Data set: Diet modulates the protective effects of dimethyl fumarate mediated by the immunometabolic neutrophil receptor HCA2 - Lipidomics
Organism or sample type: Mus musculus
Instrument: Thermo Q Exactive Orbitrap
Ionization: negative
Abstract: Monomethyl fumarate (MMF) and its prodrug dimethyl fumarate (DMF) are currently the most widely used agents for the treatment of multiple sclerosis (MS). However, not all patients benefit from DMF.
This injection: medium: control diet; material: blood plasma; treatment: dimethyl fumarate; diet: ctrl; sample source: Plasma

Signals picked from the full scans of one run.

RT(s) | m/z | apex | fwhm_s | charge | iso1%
580 | 1664.1762 | 1.3e5 | 27 | - | -
580 | 1780.0818 | 1.1e5 | 31 | - | -
580 | 325.1841 | 9.3e4 | 40 | - | -
584 | 1089.5137 | 7.2e5 | 17 | 1 | 54
584 | 756.5191 | 6.6e5 | 13 | - | -
584 | 1805.0987 | 4.4e5 | 24 | 1 | 107
584 | 808.5121 | 2.8e5 | 10 | - | -
584 | 943.5109 | 2.3e5 | 14 | - | -
584 | 1930.0636 | 2.2e5 | 17 | 1 | 130
584 | 2545.6764 | 2.2e5 | 20 | - | -
584 | 1831.1214 | 2.1e5 | 10 | - | -
584 | 2621.6457 | 1.9e5 | 21 | 1 | 123
584 | 2588.6524 | 1.5e5 | 17 | 1 | 144
587 | 899.5663 | 6.0e5 | 13 | - | -
587 | 782.5305 | 4.8e5 | 37 | 1 | 47
587 | 878.5529 | 2.6e5 | 16 | 1 | 57
587 | 736.5515 | 1.6e5 | 13 | - | -
587 | 315.0414 | 1.1e5 | 57 | - | -
590 | 1748.1077 | 5.7e5 | 13 | 1 | 123
590 | 1657.1331 | 4.8e5 | 16 | 1 | 85
590 | 1646.1293 | 4.6e5 | 16 | - | -
590 | 1683.1431 | 3.3e5 | 16 | - | -
590 | 1713.1122 | 3.1e5 | 20 | 1 | 91
590 | 1771.0893 | 2.9e5 | 13 | - | -
590 | 1625.1602 | 2.5e5 | 16 | - | -
590 | 808.5508 | 2.2e5 | 10 | - | -
590 | 1692.1519 | 2.1e5 | 13 | - | -
590 | 1817.1075 | 1.5e5 | 13 | - | -
590 | 2636.6360 | 1.3e5 | 13 | - | -
590 | 1819.1195 | 1.2e5 | 13 | - | -
590 | 904.5695 | 1.2e5 | 16 | - | -
590 | 1886.0949 | 1.1e5 | 17 | - | -
593 | 919.6177 | 6.4e5 | 17 | 1 | 51
593 | 791.6077 | 6.3e5 | 20 | 1 | 51
593 | 976.5520 | 6.2e5 | 17 | 1 | 56
593 | 1724.1095 | 3.6e5 | 13 | 1 | 164
593 | 1133.5007 | 3.5e5 | 17 | 1 | 64
593 | 1044.5400 | 3.0e5 | 17 | 1 | 59
593 | 987.6055 | 2.6e5 | 17 | - | -
593 | 1793.1023 | 2.1e5 | 13 | - | -
